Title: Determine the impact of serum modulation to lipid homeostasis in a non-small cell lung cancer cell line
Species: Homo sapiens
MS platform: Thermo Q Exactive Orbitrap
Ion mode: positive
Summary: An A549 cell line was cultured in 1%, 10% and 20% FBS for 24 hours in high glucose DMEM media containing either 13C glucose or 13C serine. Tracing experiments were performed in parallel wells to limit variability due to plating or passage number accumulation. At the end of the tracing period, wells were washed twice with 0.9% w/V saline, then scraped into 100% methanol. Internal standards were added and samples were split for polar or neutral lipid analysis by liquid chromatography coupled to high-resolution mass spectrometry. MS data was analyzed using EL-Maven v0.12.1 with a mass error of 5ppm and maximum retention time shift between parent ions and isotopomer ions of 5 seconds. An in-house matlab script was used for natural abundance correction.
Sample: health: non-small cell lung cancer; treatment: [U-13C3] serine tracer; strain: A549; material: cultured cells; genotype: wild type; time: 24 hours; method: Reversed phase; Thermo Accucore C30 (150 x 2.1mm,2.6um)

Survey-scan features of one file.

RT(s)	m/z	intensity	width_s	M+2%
1091	768.547	2.7e7	6	6
1091	792.554	2.0e6	11	-
1091	814.571	1.1e6	10	-
1092	693.561	7.7e6	11	-
1092	709.553	5.3e6	5	9
1093	738.541	8.4e5	14	-
1093	730.537	5.5e6	6	-
1094	674.511	6.2e6	6	10
1094	716.559	2.1e7	19	-
1094	494.565	2.0e6	5	9
1094	891.300	8.3e5	6	-
1095	768.491	9.0e5	9	-
1095	754.537	3.4e6	6	-
1096	724.527	2.0e8	7	17
1096	583.508	4.9e6	6	8
1097	746.510	9.5e6	7	10
1097	811.603	2.8e7	21	-
1098	742.574	1.4e7	9	-
1099	750.543	5.2e7	7	20
1099	813.608	1.3e6	21	-
1099	609.523	1.1e6	7	-
1099	797.613	8.2e5	9	-
1099	768.588	6.3e7	7	12
1099	790.571	1.5e6	7	-
1099	785.603	1.5e6	3	-
1099	596.565	1.1e6	6	-
1099	740.556	1.0e6	12	-
1100	794.604	4.0e7	7	12
1100	836.614	2.9e7	7	10
1100	798.599	9.7e6	10	13
1100	772.525	2.9e6	6	17
1100	719.605	8.9e5	5	-
1100	956.847	8.2e5	5	-
1101	718.574	4.8e7	12	9
1101	820.621	2.2e6	6	15
1101	816.586	8.9e5	7	-
1101	856.581	8.6e5	5	-
1101	834.600	4.1e7	5	-
1101	780.587	1.6e6	6	-
1102	684.202	5.2e7	7	50
1102	756.552	7.9e6	5	-
1102	776.557	9.7e5	6	-
1102	734.569	4.4e8	7	12
1102	744.590	1.6e7	13	-
1102	767.676	8.4e5	7	-
1103	550.628	3.5e6	8	10
1103	759.070	1.2e6	3	-
1104	731.606	1.4e7	7	29
1104	538.519	2.2e6	6	-
1104	520.508	1.8e6	5	29
1104	766.675	1.7e6	7	-
1104	746.596	1.6e6	10	-
1104	540.525	1.1e6	5	-
1105	782.566	2.6e7	16	-
1105	700.527	5.0e6	9	-
1105	1138.354	9.2e5	7	-
1105	906.605	8.7e5	6	-
1105	759.072	8.0e5	4	-
1105	783.066	7.8e5	11	-
1106	771.574	3.2e6	9	-
1106	220.838	1.2e6	10	-
1107	760.585	2.0e9	10	13
1107	803.630	1.3e7	9	-
1107	726.544	5.2e6	7	26
1107	1151.363	2.3e6	7	-
1107	704.558	2.2e6	17	-
1107	783.569	1.2e7	16	-
1108	1162.854	9.1e5	9	-
1109	571.578	4.0e6	6	8
1109	553.567	2.1e6	6	11
1109	1224.340	1.2e6	7	-
1109	785.084	1.8e6	8	-
1110	1220.343	1.9e6	7	-
1110	1164.372	1.4e6	7	-
1110	795.561	1.4e6	6	-
1110	799.541	1.3e6	15	-
1110	786.599	5.9e8	12	14
1110	730.573	2.4e6	12	-
1111	792.551	6.2e6	6	56
1111	798.539	2.8e6	15	-
1111	1223.342	1.5e6	7	-
1111	825.618	1.0e6	14	-
1112	808.581	1.4e7	10	-
1112	738.542	2.4e6	7	25
1112	824.554	1.2e6	10	-
1112	784.571	1.2e6	7	-
1113	760.305	7.1e7	5	3
1113	777.327	4.9e7	5	4
1113	820.357	4.9e6	5	8
1113	824.615	1.9e6	11	-
1113	801.327	9.8e5	5	-
1114	782.283	1.5e6	6	-
1114	816.421	2.1e6	144	-
1114	805.358	1.7e6	5	-
1114	520.435	1.1e6	14	-
1114	692.521	9.5e5	7	-
1116	577.518	4.6e6	7	9
1116	780.588	1.0e6	11	-
1116	810.599	1.2e8	10	-
1116	718.538	4.7e7	8	48
1116	862.631	6.2e6	11	17
1116	706.574	2.9e6	12	-
1116	832.581	2.8e6	8	-
1116	776.558	2.1e6	7	19
1116	740.520	1.9e6	7	-
1116	742.525	8.6e5	7	-
1118	772.523	7.8e5	6	-
1118	750.544	1.5e7	7	16
1118	726.543	9.6e6	8	14
1118	603.534	6.5e6	6	8
1118	741.524	9.0e5	8	-
1119	744.554	9.0e7	7	28
1119	836.615	2.3e7	13	13
1119	766.534	3.2e6	6	-
1119	774.316	2.8e6	6	8
1119	889.650	1.9e6	10	-
1119	791.342	1.8e6	5	6
1120	688.527	1.5e6	7	-
1120	890.653	7.8e5	8	-
1121	748.585	1.8e7	11	10
1121	888.647	3.8e6	10	-
1122	733.594	2.7e6	14	-
1122	714.542	7.9e5	7	-
1122	627.534	1.1e7	6	8
1123	768.554	1.2e8	6	86
1123	790.557	8.6e5	11	-
1124	732.590	6.4e6	14	-
1124	738.543	5.9e6	6	15
1124	790.534	4.3e6	8	92
1124	794.569	4.1e6	10	-
1124	793.568	3.0e6	11	-
1124	758.607	1.8e6	18	-
1124	831.654	1.5e6	9	-
1126	764.640	8.8e5	8	-
1127	829.647	1.2e7	9	-
1127	768.588	3.3e6	11	-
1127	733.622	2.3e6	8	73
1127	738.625	1.1e6	8	-
1127	782.605	1.4e6	17	-
1128	575.540	4.4e6	5	8
1129	580.495	1.3e6	6	-
1129	540.503	1.0e6	6	-
1130	818.605	3.5e6	10	-
1131	537.535	3.5e6	9	6
1132	1294.364	2.4e6	5	-
1132	809.653	1.1e6	11	47
1132	752.560	8.6e6	7	15
1134	726.544	9.2e6	6	13
1134	537.395	1.2e6	9	-
1134	532.439	6.3e6	9	4
1134	515.413	2.5e6	9	4
1134	658.540	2.4e6	7	9
1135	796.582	3.9e6	12	-
1135	684.556	1.2e6	6	-
1136	774.601	8.9e7	11	12
1136	815.625	1.2e6	10	-
1136	822.598	1.2e6	10	-
1136	776.559	1.7e7	6	17
1136	798.540	1.6e6	7	-
1137	812.615	4.9e7	26	13
1137	718.575	4.5e7	10	-
1137	779.631	3.8e7	9	11
1137	800.616	2.9e7	11	14
1137	740.558	1.8e6	14	-
1137	778.625	1.1e6	9	-
1137	747.599	9.9e5	4	-
1138	758.222	6.2e7	7	58
1138	838.631	1.4e7	10	12
1138	782.639	7.5e5	9	-
1139	766.572	3.1e6	11	-
1139	744.591	7.6e7	11	-
1139	792.588	1.2e6	9	-
1140	770.606	2.4e7	13	-
1140	589.566	1.2e6	6	11
1142	732.554	6.1e6	9	-
1142	737.586	4.8e6	6	10
1142	676.528	1.1e6	7	22
1142	882.277	8.5e5	6	-
1142	905.353	8.4e5	6	-
1143	877.322	1.1e7	5	5
1143	860.295	1.1e7	5	4
1143	772.577	2.3e6	8	-
1144	702.544	5.1e7	7	15
1144	724.525	4.2e6	6	7
1144	561.524	1.4e6	6	14
1144	750.540	9.8e5	8	-
1145	794.605	1.6e7	11	-
1145	728.559	1.3e7	7	14
1145	820.621	4.0e6	15	-
1146	742.574	1.3e6	15	-
1146	563.465	1.1e6	6	-
1147	720.590	5.1e7	12	10
1147	558.509	4.1e6	5	7
1147	523.472	1.1e6	6	-
1147	522.597	2.6e6	6	7
1148	796.522	8.3e5	9	-
1149	752.559	8.2e7	7	20
1149	774.541	6.3e6	7	13
1150	746.606	1.5e8	14	12
1150	772.621	3.2e7	13	9
